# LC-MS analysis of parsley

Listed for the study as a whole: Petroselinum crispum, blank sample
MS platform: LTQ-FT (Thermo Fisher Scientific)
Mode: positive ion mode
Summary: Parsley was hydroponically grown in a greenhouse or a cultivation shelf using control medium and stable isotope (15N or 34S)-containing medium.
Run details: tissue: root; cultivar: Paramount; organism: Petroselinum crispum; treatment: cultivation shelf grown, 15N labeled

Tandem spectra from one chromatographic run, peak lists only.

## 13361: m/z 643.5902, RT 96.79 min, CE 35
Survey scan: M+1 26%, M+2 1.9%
{205.0883, 8.9%}
{356.1527, 15.8%}
{359.0209, 10.2%}
{371.0163, 10.5%}
{387.0057, 9.7%}
{438.5042, 13.2%}
{450.7532, 10.5%}
{475.4539, 28.6%}
{476.4554, 8.9%}
{544.6807, 20.4%}
{545.4523, 9.9%}
{577.0003, 12.2%}
{594.0773, 16.8%}
{599.5215, 10.4%}
{600.5937, 15.6%}
{608.7615, 13.4%}
{615.4453, 9.1%}
{625.4809, 100.0%}

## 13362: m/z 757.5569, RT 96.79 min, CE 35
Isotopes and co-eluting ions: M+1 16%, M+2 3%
{477.3481, 11.4%}
{478.5291, 29.2%}
{496.3301, 9.6%}
{539.3028, 15.1%}
{551.4606, 10.4%}
{577.4617, 12.4%}
{581.8123, 15.0%}
{595.2469, 21.9%}
{599.9554, 10.4%}
{621.5501, 17.8%}
{658.5471, 10.4%}
{667.1435, 9.5%}
{675.4684, 11.5%}
{684.7426, 25.4%}
{703.0607, 25.6%}
{730.6165, 11.6%}
{738.8445, 50.8%}
{739.6058, 100.0%}

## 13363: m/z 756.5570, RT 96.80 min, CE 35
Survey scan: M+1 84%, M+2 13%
{289.1878, 69.0%}
{342.3640, 26.3%}
{411.2311, 27.6%}
{435.4034, 43.7%}
{496.2963, 37.2%}
{536.6525, 36.8%}
{563.6688, 25.8%}
{605.0230, 51.1%}
{626.7604, 24.1%}
{633.6690, 29.4%}
{637.4779, 37.4%}
{639.8472, 25.9%}
{643.4202, 36.5%}
{655.5542, 24.0%}
{692.0839, 24.1%}
{710.3668, 53.3%}
{738.3488, 100.0%}
{739.8997, 35.7%}

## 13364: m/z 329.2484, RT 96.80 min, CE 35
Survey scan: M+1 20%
{108.9417, 12.8%}
{122.9823, 9.5%}
{136.9483, 100.0%}
{151.0196, 41.6%}
{163.0396, 19.2%}
{165.0421, 21.9%}
{176.9948, 35.2%}
{179.0946, 12.8%}
{189.0171, 9.9%}
{191.0755, 90.1%}
{205.1711, 27.6%}
{217.1647, 19.4%}
{231.0682, 12.4%}
{233.0343, 10.5%}
{245.0763, 10.6%}
{247.2729, 8.7%}
{310.2017, 76.8%}
{311.2621, 43.8%}

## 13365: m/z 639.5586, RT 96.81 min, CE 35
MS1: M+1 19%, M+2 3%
{186.9346, 4.4%}
{202.9767, 3.9%}
{205.0302, 12.8%}
{311.8600, 6.4%}
{359.1163, 5.7%}
{369.3386, 30.3%}
{371.3861, 9.5%}
{387.2186, 52.7%}
{389.2645, 100.0%}
{406.0735, 8.3%}
{406.9700, 43.9%}
{407.9883, 4.7%}
{429.7878, 5.7%}
{449.3314, 4.7%}
{541.6107, 4.6%}
{583.3604, 4.9%}
{611.7500, 12.4%}
{621.4467, 93.4%}

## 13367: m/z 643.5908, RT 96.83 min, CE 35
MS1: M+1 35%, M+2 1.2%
{181.1944, 14.3%}
{224.0480, 11.4%}
{450.7768, 11.7%}
{451.4474, 15.7%}
{461.4556, 13.2%}
{463.4846, 10.2%}
{477.4908, 7.9%}
{490.7081, 22.6%}
{491.4675, 18.2%}
{505.4421, 16.7%}
{531.3167, 10.1%}
{534.2559, 9.5%}
{567.5831, 13.4%}
{573.5928, 20.2%}
{585.7570, 11.2%}
{625.2887, 100.0%}
{626.5063, 9.2%}
{629.6302, 13.3%}

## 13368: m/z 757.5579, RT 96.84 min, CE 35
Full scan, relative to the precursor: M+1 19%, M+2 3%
{309.2386, 36.2%}
{380.8194, 55.0%}
{471.8861, 42.4%}
{481.2452, 36.2%}
{503.3824, 51.8%}
{573.3745, 48.6%}
{626.5945, 39.3%}
{659.6389, 39.3%}
{667.2960, 42.9%}
{685.4713, 43.8%}
{709.8348, 46.1%}
{711.1142, 100.0%}
{712.9971, 55.2%}
{713.7307, 83.1%}
{721.5902, 81.5%}
{738.3500, 36.3%}
{739.1804, 79.7%}
{739.7862, 45.2%}

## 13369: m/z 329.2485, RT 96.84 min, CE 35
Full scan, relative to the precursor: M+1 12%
{136.9208, 100.0%}
{149.0540, 9.1%}
{151.0787, 37.9%}
{163.0505, 19.2%}
{165.0535, 16.1%}
{177.1784, 36.0%}
{179.0719, 12.0%}
{189.0288, 10.8%}
{191.0841, 98.0%}
{203.1040, 11.2%}
{205.2014, 31.7%}
{217.1391, 13.1%}
{231.1057, 11.9%}
{245.1041, 15.5%}
{246.1951, 11.3%}
{259.1787, 8.7%}
{310.2037, 70.8%}
{311.2857, 31.1%}

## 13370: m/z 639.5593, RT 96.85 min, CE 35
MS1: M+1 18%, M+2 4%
{190.8917, 4.3%}
{205.0318, 4.9%}
{219.1371, 6.8%}
{369.2385, 12.6%}
{371.3490, 7.7%}
{387.3121, 27.0%}
{389.3392, 100.0%}
{405.0634, 6.6%}
{406.9142, 60.0%}
{447.3597, 5.5%}
{497.4624, 3.9%}
{543.4744, 4.2%}
{555.6557, 4.8%}
{570.6413, 5.7%}
{603.7128, 8.5%}
{604.3187, 5.1%}
{611.6799, 15.7%}
{621.5297, 77.1%}

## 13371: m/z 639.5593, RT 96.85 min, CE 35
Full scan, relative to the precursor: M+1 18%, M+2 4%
{197.0664, 77.4%}
{205.0852, 29.8%}
{389.3597, 35.0%}
{390.3691, 46.0%}
{431.3360, 53.6%}
{449.1417, 100.0%}
{475.4205, 46.8%}
{489.4639, 59.5%}
{501.5067, 52.8%}
{503.5437, 53.2%}
{515.5515, 29.5%}
{529.5642, 36.1%}
{545.5361, 33.7%}
{557.5872, 52.7%}
{559.4537, 32.3%}
{571.4658, 34.4%}
{585.4668, 26.6%}
{623.5481, 77.5%}

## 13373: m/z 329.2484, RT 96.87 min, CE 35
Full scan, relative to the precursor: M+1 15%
{109.0754, 9.8%}
{136.9334, 98.4%}
{149.1358, 10.8%}
{151.0236, 40.1%}
{163.0469, 19.9%}
{165.1296, 17.2%}
{177.1557, 40.1%}
{179.0884, 10.9%}
{189.0504, 12.1%}
{191.1509, 100.0%}
{203.1744, 11.6%}
{205.1265, 26.7%}
{217.1537, 15.6%}
{231.1063, 15.7%}
{245.1430, 15.3%}
{246.1681, 10.2%}
{310.2078, 60.8%}
{311.3328, 18.9%}

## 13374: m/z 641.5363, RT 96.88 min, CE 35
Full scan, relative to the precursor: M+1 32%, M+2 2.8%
{197.0732, 95.0%}
{389.2861, 26.6%}
{390.1965, 44.5%}
{431.3423, 39.1%}
{449.3066, 100.0%}
{475.5117, 27.6%}
{489.4267, 63.1%}
{501.5066, 57.6%}
{503.5718, 58.5%}
{515.5640, 32.4%}
{517.4698, 21.5%}
{529.5287, 35.3%}
{543.4619, 19.7%}
{545.4318, 29.9%}
{557.5367, 27.2%}
{559.6581, 29.3%}
{622.5386, 43.8%}
{623.5262, 54.6%}

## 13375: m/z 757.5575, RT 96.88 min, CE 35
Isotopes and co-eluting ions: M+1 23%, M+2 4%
{276.3467, 17.8%}
{421.9013, 14.2%}
{430.4971, 15.6%}
{445.1280, 17.0%}
{447.2731, 26.1%}
{478.3876, 13.4%}
{496.5922, 20.7%}
{500.4941, 18.3%}
{568.5977, 15.1%}
{577.2131, 14.1%}
{592.3349, 21.4%}
{626.4034, 16.1%}
{642.2256, 19.0%}
{659.7670, 15.1%}
{681.5842, 14.2%}
{712.9613, 14.7%}
{721.1581, 15.2%}
{739.3889, 100.0%}

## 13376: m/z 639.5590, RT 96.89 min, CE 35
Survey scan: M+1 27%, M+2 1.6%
{205.0890, 7.6%}
{219.0078, 3.7%}
{369.2313, 12.1%}
{371.3610, 10.9%}
{387.2823, 24.6%}
{389.2886, 100.0%}
{406.9710, 45.6%}
{411.2429, 3.6%}
{447.4628, 8.6%}
{485.2903, 4.7%}
{529.3094, 3.8%}
{543.6435, 4.3%}
{567.2413, 4.0%}
{583.6510, 7.7%}
{603.4159, 4.9%}
{611.4717, 15.3%}
{621.5077, 87.5%}
{623.9547, 4.0%}

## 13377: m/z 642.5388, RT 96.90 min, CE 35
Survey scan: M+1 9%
{197.0438, 100.0%}
{205.2065, 27.4%}
{449.1899, 75.5%}
{450.2973, 53.9%}
{475.4947, 23.1%}
{489.4429, 56.3%}
{490.5208, 28.4%}
{501.5136, 24.6%}
{503.5905, 28.4%}
{504.5158, 24.5%}
{516.4553, 20.5%}
{529.3729, 27.8%}
{543.5415, 24.6%}
{544.4232, 20.1%}
{557.5524, 27.9%}
{558.5413, 21.2%}
{623.4944, 55.9%}
{624.5472, 57.4%}

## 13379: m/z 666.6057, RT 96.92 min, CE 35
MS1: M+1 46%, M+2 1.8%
{259.3260, 11.2%}
{360.0291, 9.6%}
{368.3248, 10.4%}
{414.4126, 11.3%}
{443.3755, 12.6%}
{467.2920, 19.1%}
{484.3550, 8.9%}
{487.1940, 10.4%}
{495.1544, 20.0%}
{537.1263, 9.6%}
{581.8289, 13.7%}
{599.6815, 8.9%}
{624.7696, 10.6%}
{625.6287, 30.0%}
{628.4854, 22.3%}
{630.7500, 9.6%}
{648.5108, 100.0%}
{649.4330, 12.8%}

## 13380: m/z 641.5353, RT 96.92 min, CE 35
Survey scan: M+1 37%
{197.0669, 63.1%}
{215.1369, 19.7%}
{389.3779, 19.0%}
{431.2892, 29.0%}
{449.1791, 100.0%}
{475.4283, 32.9%}
{489.4091, 44.6%}
{501.4664, 30.0%}
{503.5145, 41.1%}
{515.4021, 20.3%}
{517.4947, 19.1%}
{529.4300, 31.9%}
{545.5597, 30.5%}
{557.5211, 32.6%}
{559.5676, 25.7%}
{585.5731, 21.3%}
{622.8293, 26.9%}
{623.6592, 42.1%}

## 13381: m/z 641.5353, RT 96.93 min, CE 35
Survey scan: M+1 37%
{197.0571, 100.0%}
{431.2916, 30.4%}
{449.2333, 70.6%}
{450.2194, 33.5%}
{489.5032, 43.7%}
{490.4060, 27.5%}
{501.4002, 26.2%}
{503.4838, 40.3%}
{504.4091, 22.9%}
{515.3207, 28.7%}
{516.3701, 23.2%}
{529.6131, 26.3%}
{543.4401, 24.2%}
{557.5268, 26.7%}
{559.6202, 28.2%}
{571.5576, 23.7%}
{623.4633, 48.8%}
{624.5284, 31.6%}

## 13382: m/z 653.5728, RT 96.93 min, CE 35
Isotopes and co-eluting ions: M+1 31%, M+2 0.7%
{200.9468, 9.5%}
{229.2077, 10.9%}
{265.1435, 9.9%}
{271.0827, 19.3%}
{272.2508, 10.0%}
{273.2318, 10.0%}
{323.3369, 16.8%}
{341.3683, 13.4%}
{355.3132, 10.6%}
{369.3169, 12.9%}
{383.4163, 52.0%}
{389.2750, 16.9%}
{401.3063, 24.0%}
{403.2241, 15.3%}
{520.6066, 8.6%}
{521.2988, 14.4%}
{635.0086, 23.6%}
{635.7446, 100.0%}

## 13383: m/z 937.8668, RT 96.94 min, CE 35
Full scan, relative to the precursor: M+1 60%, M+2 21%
{377.1341, 4.9%}
{417.2338, 100.0%}
{431.2627, 52.9%}
{432.9274, 4.0%}
{435.1406, 17.0%}
{449.2029, 22.4%}
{477.7007, 7.2%}
{587.6140, 6.0%}
{623.4384, 5.8%}
{643.4650, 5.3%}
{669.4697, 5.7%}
{684.7889, 6.4%}
{685.6628, 14.3%}
{738.6722, 3.9%}
{774.7112, 5.3%}
{813.6553, 4.2%}
{906.1251, 5.4%}
{919.4166, 4.2%}

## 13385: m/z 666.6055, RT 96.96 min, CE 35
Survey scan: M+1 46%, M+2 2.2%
{233.1826, 12.8%}
{272.0756, 20.6%}
{283.2747, 13.6%}
{287.1079, 15.3%}
{331.0483, 11.3%}
{393.2204, 10.4%}
{502.4994, 10.4%}
{512.4111, 15.3%}
{553.6006, 12.0%}
{561.2025, 10.4%}
{609.3251, 13.1%}
{623.8295, 10.4%}
{630.0685, 16.7%}
{630.8781, 12.8%}
{634.7281, 10.6%}
{648.0644, 41.6%}
{648.8040, 100.0%}
{651.0053, 11.2%}

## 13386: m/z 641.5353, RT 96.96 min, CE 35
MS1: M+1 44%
{197.0274, 100.0%}
{215.0450, 27.5%}
{431.3483, 42.5%}
{449.1632, 80.1%}
{450.2483, 28.1%}
{475.3715, 35.2%}
{489.4803, 68.7%}
{490.3757, 27.2%}
{501.4442, 51.5%}
{502.5383, 26.9%}
{503.5120, 65.0%}
{504.5324, 33.7%}
{517.6259, 29.9%}
{529.4133, 31.8%}
{545.5413, 42.5%}
{557.5220, 29.4%}
{623.4899, 55.7%}
{624.6831, 46.4%}

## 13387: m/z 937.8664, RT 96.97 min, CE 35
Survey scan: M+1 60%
{377.0999, 5.7%}
{415.3774, 14.4%}
{417.1879, 100.0%}
{431.2559, 45.7%}
{433.3357, 10.6%}
{435.3038, 14.9%}
{449.2729, 9.7%}
{451.4276, 9.5%}
{458.3737, 6.9%}
{603.4094, 5.4%}
{669.5312, 9.4%}
{685.5131, 51.9%}
{747.4293, 5.4%}
{770.3920, 6.8%}
{856.7108, 6.5%}
{878.0415, 7.9%}
{891.4368, 4.9%}
{919.3842, 11.4%}

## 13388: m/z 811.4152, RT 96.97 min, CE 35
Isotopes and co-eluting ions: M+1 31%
{483.4511, 11.2%}
{501.5371, 51.1%}
{541.5789, 12.1%}
{559.5165, 42.2%}
{561.5901, 20.1%}
{569.5435, 13.5%}
{585.5598, 15.7%}
{587.4781, 12.1%}
{613.3922, 41.7%}
{631.3843, 16.8%}
{671.5689, 14.4%}
{689.5034, 31.7%}
{717.4546, 27.3%}
{735.4648, 29.6%}
{747.6129, 13.7%}
{749.6343, 16.7%}
{792.4002, 15.1%}
{793.5635, 100.0%}

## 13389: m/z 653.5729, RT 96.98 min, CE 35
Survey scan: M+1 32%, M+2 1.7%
{201.0406, 7.7%}
{215.0875, 6.9%}
{219.1360, 6.9%}
{271.1706, 12.5%}
{272.2190, 9.3%}
{273.2385, 13.6%}
{323.2964, 12.5%}
{355.1491, 7.6%}
{371.3377, 11.5%}
{383.3657, 52.9%}
{387.2332, 5.2%}
{389.3434, 14.3%}
{401.3358, 19.9%}
{403.3715, 7.8%}
{521.1330, 17.1%}
{599.5309, 6.9%}
{635.5516, 100.0%}
{636.4897, 5.4%}

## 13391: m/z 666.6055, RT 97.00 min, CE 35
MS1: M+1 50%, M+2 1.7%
{330.0724, 21.8%}
{335.1352, 19.7%}
{360.2778, 14.1%}
{395.3507, 13.0%}
{402.3104, 18.8%}
{441.8279, 12.9%}
{468.7646, 19.5%}
{526.5362, 12.9%}
{545.1483, 14.9%}
{580.7396, 15.2%}
{603.5910, 17.1%}
{612.6751, 19.8%}
{625.2653, 13.8%}
{631.2673, 30.4%}
{635.0058, 23.2%}
{648.6160, 100.0%}
{652.0753, 15.1%}
{657.4917, 13.2%}

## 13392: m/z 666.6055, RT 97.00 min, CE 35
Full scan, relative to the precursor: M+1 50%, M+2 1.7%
{287.1601, 8.2%}
{303.2781, 7.2%}
{337.2415, 6.3%}
{389.1812, 9.7%}
{443.1995, 7.8%}
{457.3716, 10.0%}
{479.5267, 6.5%}
{483.2457, 9.7%}
{504.2213, 6.4%}
{555.6211, 8.5%}
{603.4434, 7.7%}
{617.9366, 7.3%}
{622.0133, 8.9%}
{625.5037, 6.4%}
{639.7483, 10.6%}
{644.6769, 6.4%}
{649.5139, 100.0%}
{650.7443, 16.1%}

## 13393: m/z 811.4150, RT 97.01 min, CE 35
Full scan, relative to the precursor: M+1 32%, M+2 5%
{447.2740, 12.9%}
{483.4561, 13.6%}
{501.5130, 44.7%}
{541.5809, 14.2%}
{559.4858, 51.0%}
{561.5349, 12.3%}
{567.4846, 10.5%}
{585.4806, 10.7%}
{613.4454, 40.8%}
{631.4597, 17.3%}
{647.5134, 10.4%}
{671.5037, 14.7%}
{689.4333, 35.0%}
{717.4948, 38.4%}
{735.4517, 24.8%}
{749.4940, 30.1%}
{792.6061, 24.1%}
{793.5839, 100.0%}

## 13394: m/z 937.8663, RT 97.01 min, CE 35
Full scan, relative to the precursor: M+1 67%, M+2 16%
{415.3759, 8.3%}
{417.2148, 100.0%}
{419.6597, 9.4%}
{420.9914, 5.6%}
{431.0676, 75.7%}
{433.1262, 8.6%}
{435.0728, 28.4%}
{449.2312, 21.3%}
{458.2445, 5.2%}
{561.5520, 7.1%}
{645.6401, 5.6%}
{685.5182, 49.3%}
{785.4469, 4.8%}
{790.0403, 12.5%}
{893.3603, 5.2%}
{901.4684, 5.2%}
{919.9803, 22.8%}
{920.7015, 7.6%}

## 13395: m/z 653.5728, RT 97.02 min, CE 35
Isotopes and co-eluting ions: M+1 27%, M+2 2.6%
{201.1190, 6.8%}
{271.0670, 20.2%}
{272.1096, 7.8%}
{273.0845, 11.0%}
{327.1877, 7.7%}
{341.3617, 9.6%}
{355.2884, 13.0%}
{369.2535, 8.6%}
{383.4218, 50.1%}
{389.3143, 13.4%}
{401.4379, 11.3%}
{403.3663, 8.4%}
{406.9185, 6.1%}
{439.4093, 6.8%}
{443.2799, 7.3%}
{521.2466, 15.6%}
{635.5877, 100.0%}
{636.5534, 7.7%}

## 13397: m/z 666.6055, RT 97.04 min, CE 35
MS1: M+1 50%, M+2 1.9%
{231.1798, 6.4%}
{329.3430, 8.6%}
{399.3278, 8.6%}
{415.3846, 20.0%}
{429.0889, 6.4%}
{461.1959, 7.1%}
{465.9694, 8.7%}
{475.3767, 11.5%}
{591.6626, 11.1%}
{597.6219, 8.9%}
{605.6495, 6.7%}
{621.5184, 7.5%}
{623.5999, 22.1%}
{625.5269, 7.8%}
{635.5895, 8.7%}
{636.5644, 6.0%}
{648.9859, 43.4%}
{649.6758, 100.0%}

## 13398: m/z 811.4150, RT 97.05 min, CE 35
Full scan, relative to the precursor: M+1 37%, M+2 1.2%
{483.3876, 19.4%}
{501.5149, 54.6%}
{541.4499, 19.4%}
{559.4077, 59.4%}
{561.5760, 13.7%}
{567.4379, 12.8%}
{585.4885, 15.1%}
{613.6249, 38.3%}
{631.5148, 23.7%}
{671.4581, 15.2%}
{689.5955, 32.0%}
{717.4991, 33.3%}
{735.5213, 27.1%}
{749.6349, 26.3%}
{765.4592, 11.9%}
{775.5923, 18.7%}
{792.6869, 20.0%}
{793.5198, 100.0%}

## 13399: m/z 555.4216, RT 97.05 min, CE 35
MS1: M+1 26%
{279.2377, 13.5%}
{363.3383, 100.0%}
{365.2834, 37.7%}
{375.3373, 12.8%}
{377.3904, 15.0%}
{405.4780, 27.6%}
{415.3547, 28.2%}
{417.3657, 23.4%}
{419.3829, 19.7%}
{429.4012, 17.8%}
{431.3989, 13.7%}
{443.3456, 29.3%}
{457.4075, 36.6%}
{471.5677, 17.1%}
{473.4805, 13.0%}
{499.3654, 31.9%}
{527.5737, 12.2%}
{537.5538, 18.1%}

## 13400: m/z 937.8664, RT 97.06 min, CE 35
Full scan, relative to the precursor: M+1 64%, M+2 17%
{415.2269, 13.9%}
{417.2130, 100.0%}
{418.2670, 36.9%}
{431.1205, 40.3%}
{432.3832, 6.4%}
{433.5135, 3.8%}
{434.3341, 4.7%}
{435.4326, 7.9%}
{436.0378, 3.1%}
{449.2762, 16.5%}
{485.4019, 2.9%}
{519.2645, 3.4%}
{669.3349, 10.1%}
{683.6258, 3.1%}
{686.7144, 6.7%}
{742.0064, 2.9%}
{900.1642, 3.3%}
{929.2490, 4.0%}

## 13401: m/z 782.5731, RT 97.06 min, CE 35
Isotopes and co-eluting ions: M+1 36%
{321.1677, 15.2%}
{322.2939, 8.5%}
{329.7542, 10.4%}
{331.1071, 8.2%}
{343.0894, 7.1%}
{363.2514, 12.8%}
{364.2341, 8.0%}
{391.3809, 15.6%}
{392.3966, 11.3%}
{410.2268, 8.3%}
{492.0319, 7.6%}
{502.3962, 8.7%}
{519.0774, 7.1%}
{555.4401, 7.4%}
{612.5100, 11.3%}
{706.4183, 12.6%}
{763.3616, 40.6%}
{764.4661, 100.0%}

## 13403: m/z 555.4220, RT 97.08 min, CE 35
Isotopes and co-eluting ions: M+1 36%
{363.2764, 100.0%}
{365.4103, 36.5%}
{377.4006, 13.3%}
{403.3444, 25.1%}
{405.4312, 34.4%}
{415.3534, 26.0%}
{417.3547, 25.3%}
{419.5090, 12.8%}
{429.3891, 21.1%}
{431.4752, 16.9%}
{443.3411, 24.4%}
{457.4440, 34.0%}
{471.5379, 14.3%}
{485.4180, 12.8%}
{499.4637, 14.8%}
{513.5188, 15.1%}
{527.4849, 13.5%}
{537.4808, 13.7%}

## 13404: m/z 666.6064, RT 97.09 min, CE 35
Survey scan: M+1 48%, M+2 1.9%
{233.2622, 6.6%}
{293.3077, 9.9%}
{309.3746, 12.9%}
{321.1581, 6.0%}
{389.0901, 6.8%}
{407.0687, 7.7%}
{431.7239, 7.4%}
{434.7704, 6.3%}
{469.4828, 6.6%}
{521.6453, 7.0%}
{573.7466, 12.2%}
{597.7227, 13.1%}
{621.4058, 7.3%}
{622.0715, 6.6%}
{635.5359, 7.5%}
{649.5125, 100.0%}
{650.4854, 6.3%}
{658.4596, 11.2%}

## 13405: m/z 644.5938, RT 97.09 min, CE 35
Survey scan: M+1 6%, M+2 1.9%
{207.0185, 11.8%}
{413.2570, 44.7%}
{445.2786, 6.6%}
{459.2495, 100.0%}
{460.3966, 5.7%}
{477.5777, 7.2%}
{503.8744, 11.1%}
{531.8240, 4.8%}
{532.5798, 6.6%}
{545.3681, 5.9%}
{547.4468, 7.5%}
{597.9952, 5.0%}
{602.2749, 5.4%}
{608.3540, 5.9%}
{609.5086, 8.1%}
{626.2405, 20.9%}
{627.0418, 34.4%}
{627.9056, 5.7%}

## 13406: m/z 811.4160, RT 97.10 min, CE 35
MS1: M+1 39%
{483.5200, 11.9%}
{501.4468, 41.4%}
{502.4752, 14.9%}
{559.5080, 44.0%}
{560.4832, 16.9%}
{613.4882, 35.4%}
{614.4670, 15.3%}
{631.4619, 19.8%}
{671.4112, 12.7%}
{689.4399, 27.8%}
{690.6301, 12.7%}
{717.4565, 29.6%}
{718.4924, 12.5%}
{735.4615, 27.3%}
{749.6573, 22.9%}
{775.4618, 15.7%}
{793.4660, 100.0%}
{794.5393, 37.7%}

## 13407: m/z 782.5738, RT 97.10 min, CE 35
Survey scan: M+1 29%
{370.4493, 9.9%}
{371.0702, 15.2%}
{392.2992, 12.4%}
{417.4910, 11.8%}
{511.6161, 16.1%}
{519.6154, 9.5%}
{560.6439, 13.0%}
{600.4914, 15.0%}
{630.2530, 13.4%}
{653.6605, 13.7%}
{669.7908, 23.5%}
{691.8016, 16.3%}
{697.6508, 14.9%}
{711.3742, 29.9%}
{746.8528, 12.7%}
{750.5248, 22.8%}
{763.9642, 89.5%}
{764.6104, 100.0%}

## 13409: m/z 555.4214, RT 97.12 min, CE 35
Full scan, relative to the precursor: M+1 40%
{363.3240, 100.0%}
{365.3608, 36.5%}
{377.4254, 13.9%}
{389.3151, 12.7%}
{403.3910, 22.2%}
{405.4073, 30.1%}
{415.3321, 23.2%}
{417.3550, 20.4%}
{419.4473, 14.3%}
{429.3574, 18.1%}
{431.4306, 17.9%}
{443.4517, 19.3%}
{445.4442, 11.9%}
{457.3760, 38.2%}
{471.4324, 16.6%}
{473.5504, 16.0%}
{499.3719, 26.4%}
{513.5040, 14.0%}

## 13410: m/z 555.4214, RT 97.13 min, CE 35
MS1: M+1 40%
{363.2859, 100.0%}
{364.3145, 25.5%}
{365.3134, 31.1%}
{371.2854, 20.1%}
{377.3726, 15.2%}
{403.3962, 21.5%}
{405.3121, 28.5%}
{415.2676, 21.1%}
{417.4503, 21.2%}
{419.3844, 15.4%}
{429.3673, 20.1%}
{431.3798, 21.0%}
{443.4093, 21.2%}
{457.4419, 34.9%}
{471.4684, 18.1%}
{499.4978, 21.3%}
{512.5209, 13.3%}
{513.5128, 13.6%}

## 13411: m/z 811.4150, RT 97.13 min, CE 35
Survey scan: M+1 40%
{501.5242, 43.2%}
{502.4973, 11.9%}
{559.4880, 43.2%}
{560.4948, 17.8%}
{585.3984, 11.7%}
{613.4039, 37.5%}
{614.4669, 19.8%}
{631.3979, 16.0%}
{671.4778, 12.5%}
{689.4345, 30.9%}
{690.5050, 13.9%}
{717.4254, 29.1%}
{718.5206, 11.9%}
{735.4487, 24.5%}
{749.5258, 22.3%}
{775.6026, 13.0%}
{793.4676, 100.0%}
{794.5289, 45.1%}

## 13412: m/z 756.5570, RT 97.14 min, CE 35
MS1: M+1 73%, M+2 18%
{393.3016, 32.2%}
{394.4811, 24.7%}
{411.1356, 35.6%}
{412.3373, 29.7%}
{419.8560, 21.2%}
{478.4052, 26.4%}
{496.3972, 30.0%}
{576.6932, 25.6%}
{596.0029, 17.7%}
{625.3426, 24.1%}
{639.4296, 28.7%}
{655.4322, 17.4%}
{657.4896, 28.7%}
{709.0283, 17.4%}
{736.9783, 25.9%}
{737.8162, 100.0%}
{738.7534, 44.4%}
{746.7530, 20.9%}

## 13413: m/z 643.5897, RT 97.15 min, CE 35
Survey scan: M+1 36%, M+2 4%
{286.9854, 3.4%}
{342.7896, 4.6%}
{357.2094, 5.8%}
{370.9929, 3.6%}
{387.0936, 4.5%}
{391.3321, 4.0%}
{413.2715, 45.6%}
{438.3592, 5.2%}
{447.0544, 3.6%}
{455.8816, 5.1%}
{459.2506, 100.0%}
{519.6530, 4.3%}
{541.7191, 5.1%}
{585.4706, 5.5%}
{594.7222, 5.2%}
{609.3552, 10.5%}
{626.3277, 45.5%}
{627.2921, 21.8%}

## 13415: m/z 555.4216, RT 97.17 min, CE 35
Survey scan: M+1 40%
{363.2845, 100.0%}
{364.2924, 25.3%}
{365.3901, 33.8%}
{371.3101, 18.6%}
{403.3800, 22.4%}
{405.3030, 28.4%}
{415.3597, 18.4%}
{417.3943, 26.0%}
{419.4504, 13.3%}
{429.4217, 20.4%}
{431.3491, 19.8%}
{443.3973, 24.4%}
{457.3973, 39.7%}
{471.4923, 16.1%}
{473.4440, 12.8%}
{499.3071, 25.9%}
{513.4780, 20.3%}
{527.5004, 13.2%}

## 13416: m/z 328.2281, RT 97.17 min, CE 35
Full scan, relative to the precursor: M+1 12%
{177.0833, 2.9%}
{191.1069, 3.1%}
{213.2164, 2.5%}
{227.1199, 3.1%}
{242.2342, 3.8%}
{249.2955, 4.3%}
{257.2470, 2.9%}
{258.2267, 2.3%}
{260.2151, 3.9%}
{268.2124, 43.5%}
{270.2367, 12.3%}
{271.2926, 2.2%}
{284.2420, 6.0%}
{285.2673, 8.0%}
{286.2482, 100.0%}
{300.2559, 3.7%}
{309.2037, 39.0%}
{310.3253, 20.8%}

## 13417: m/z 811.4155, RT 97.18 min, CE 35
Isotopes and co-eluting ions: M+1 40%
{483.4895, 12.7%}
{501.4820, 42.5%}
{502.5092, 14.8%}
{559.4664, 44.5%}
{560.5339, 16.0%}
{585.5555, 14.3%}
{613.4764, 38.9%}
{614.4682, 13.2%}
{631.4392, 15.7%}
{671.4626, 13.7%}
{689.4543, 32.9%}
{690.4270, 12.5%}
{717.3878, 32.5%}
{735.3988, 25.3%}
{749.5593, 24.6%}
{775.4843, 12.6%}
{793.4641, 100.0%}
{794.4522, 41.6%}

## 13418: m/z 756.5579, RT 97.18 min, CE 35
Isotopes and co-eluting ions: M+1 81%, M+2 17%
{359.2049, 13.1%}
{392.9460, 28.2%}
{419.6871, 12.4%}
{494.4913, 13.1%}
{496.5698, 20.5%}
{501.1028, 12.1%}
{507.3243, 16.2%}
{598.5163, 13.1%}
{623.5790, 13.4%}
{643.5947, 18.5%}
{656.4787, 12.2%}
{679.6273, 13.0%}
{696.3325, 27.8%}
{709.6114, 17.2%}
{711.5992, 17.2%}
{730.0735, 15.1%}
{737.4787, 38.7%}
{738.3456, 100.0%}

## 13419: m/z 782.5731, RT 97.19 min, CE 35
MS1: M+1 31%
{350.2877, 15.9%}
{392.2177, 14.3%}
{435.1740, 14.7%}
{484.4339, 14.8%}
{489.4651, 21.9%}
{490.3824, 13.0%}
{589.3146, 16.7%}
{629.6870, 28.9%}
{630.8323, 14.1%}
{653.5178, 14.7%}
{682.9142, 32.8%}
{683.6570, 25.2%}
{684.7267, 26.4%}
{712.9169, 16.0%}
{725.6660, 13.5%}
{735.5386, 21.5%}
{763.9726, 100.0%}
{764.7940, 40.3%}

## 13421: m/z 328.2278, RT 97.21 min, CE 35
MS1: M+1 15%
{183.1033, 2.1%}
{213.1021, 2.4%}
{242.1160, 3.5%}
{249.2252, 2.4%}
{258.2471, 2.2%}
{260.3141, 2.8%}
{268.2343, 41.1%}
{270.2576, 11.3%}
{284.2435, 5.9%}
{285.2776, 7.1%}
{286.2957, 100.0%}
{300.2344, 3.4%}
{309.2123, 27.2%}
{310.2401, 18.6%}

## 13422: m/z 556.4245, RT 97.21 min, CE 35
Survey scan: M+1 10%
{363.2999, 100.0%}
{364.3597, 28.6%}
{365.3380, 32.0%}
{371.3033, 19.8%}
{377.3862, 18.2%}
{403.4561, 23.5%}
{405.3609, 30.4%}
{415.3567, 24.7%}
{417.3898, 21.4%}
{429.2499, 26.0%}
{431.3682, 17.0%}
{443.2391, 26.1%}
{457.3738, 37.4%}
{471.4271, 20.0%}
{473.4863, 16.3%}
{499.4743, 22.6%}
{512.4752, 15.0%}
{513.4523, 16.2%}

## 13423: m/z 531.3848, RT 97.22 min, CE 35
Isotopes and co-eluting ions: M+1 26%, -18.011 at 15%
{305.2698, 5.3%}
{359.3878, 5.7%}
{363.3272, 6.6%}
{372.4431, 6.6%}
{373.4172, 11.6%}
{391.3129, 6.8%}
{403.3720, 5.0%}
{404.4147, 5.2%}
{419.3607, 5.0%}
{433.4805, 9.0%}
{443.4856, 6.0%}
{447.2714, 6.1%}
{471.4530, 99.2%}
{488.8444, 16.1%}
{489.4641, 100.0%}
{503.4554, 5.8%}
{512.6210, 5.8%}
{513.5611, 13.5%}

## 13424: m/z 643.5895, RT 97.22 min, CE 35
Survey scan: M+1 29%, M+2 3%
{277.1819, 6.5%}
{313.1003, 6.9%}
{355.4376, 9.2%}
{372.2632, 16.2%}
{391.4202, 6.8%}
{515.2371, 6.5%}
{530.3558, 10.6%}
{531.4494, 10.1%}
{570.7974, 6.7%}
{583.2886, 23.2%}
{584.6398, 11.9%}
{587.6353, 7.7%}
{598.2220, 7.7%}
{599.4037, 6.4%}
{608.2225, 11.0%}
{625.4573, 100.0%}
{626.3549, 13.0%}
{627.0197, 10.5%}

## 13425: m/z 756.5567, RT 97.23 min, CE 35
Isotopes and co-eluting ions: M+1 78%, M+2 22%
{292.7317, 32.0%}
{340.2778, 22.7%}
{394.2542, 22.4%}
{421.6588, 31.0%}
{434.3395, 24.1%}
{478.8130, 24.0%}
{498.2462, 27.5%}
{527.5671, 31.8%}
{543.0731, 29.3%}
{625.7214, 24.0%}
{643.8266, 32.0%}
{689.1341, 24.0%}
{715.3212, 34.9%}
{719.6547, 45.4%}
{737.6380, 100.0%}
{738.2638, 27.3%}
{738.9302, 36.3%}
{739.6408, 31.0%}

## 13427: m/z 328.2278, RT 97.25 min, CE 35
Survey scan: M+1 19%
{242.1777, 3.2%}
{244.2732, 2.1%}
{260.2171, 3.4%}
{268.2541, 37.1%}
{270.3031, 10.4%}
{271.2626, 2.2%}
{284.2668, 5.1%}
{286.2300, 100.0%}
{300.3435, 3.4%}
{309.2350, 18.3%}
{310.2722, 15.7%}

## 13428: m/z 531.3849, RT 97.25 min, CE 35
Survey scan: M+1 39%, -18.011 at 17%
{331.3126, 5.8%}
{345.3116, 9.3%}
{359.4311, 5.3%}
{363.3236, 7.4%}
{372.3399, 5.4%}
{373.3887, 11.5%}
{387.4081, 9.4%}
{391.4351, 10.5%}
{403.3290, 9.0%}
{419.4302, 5.9%}
{432.3567, 4.9%}
{433.4287, 9.6%}
{461.5533, 9.3%}
{471.4458, 100.0%}
{489.4116, 96.3%}
{502.5223, 6.1%}
{503.5829, 7.6%}
{513.5323, 11.8%}

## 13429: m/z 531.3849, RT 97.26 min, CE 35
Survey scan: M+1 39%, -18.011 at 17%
{345.4262, 6.9%}
{346.3769, 7.1%}
{348.4001, 7.0%}
{372.3501, 7.7%}
{373.4451, 12.9%}
{387.4132, 7.3%}
{388.4459, 8.3%}
{391.4348, 7.2%}
{432.3223, 7.7%}
{433.3589, 9.3%}
{443.4741, 9.7%}
{471.4428, 60.9%}
{472.5485, 100.0%}
{489.4531, 55.6%}
{490.4955, 96.0%}
{503.5007, 7.4%}
{504.5067, 6.4%}
{514.4974, 13.1%}

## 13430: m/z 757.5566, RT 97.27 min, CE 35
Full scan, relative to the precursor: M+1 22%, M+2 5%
{559.6229, 10.3%}
{587.5591, 10.8%}
{589.7137, 8.8%}
{593.6870, 7.2%}
{598.6314, 9.2%}
{619.2913, 7.0%}
{629.0377, 10.8%}
{629.6788, 9.1%}
{658.5660, 13.1%}
{659.4426, 10.2%}
{669.7012, 8.1%}
{697.6102, 100.0%}
{698.5462, 6.9%}
{715.6271, 95.2%}
{721.6602, 7.3%}
{728.6946, 10.0%}
{738.1673, 15.6%}
{739.2838, 35.9%}

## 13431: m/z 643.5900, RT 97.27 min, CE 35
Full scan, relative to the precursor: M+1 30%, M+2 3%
{317.3841, 19.1%}
{349.0674, 12.2%}
{356.1653, 14.2%}
{370.8007, 14.8%}
{410.0885, 17.2%}
{424.2690, 15.5%}
{429.6718, 9.9%}
{451.3542, 14.2%}
{461.7631, 10.6%}
{531.4167, 14.7%}
{571.2606, 16.8%}
{597.6185, 16.4%}
{607.6157, 15.5%}
{615.3027, 14.6%}
{623.8193, 18.8%}
{625.4659, 100.0%}
{626.7567, 18.9%}
{628.5176, 15.4%}
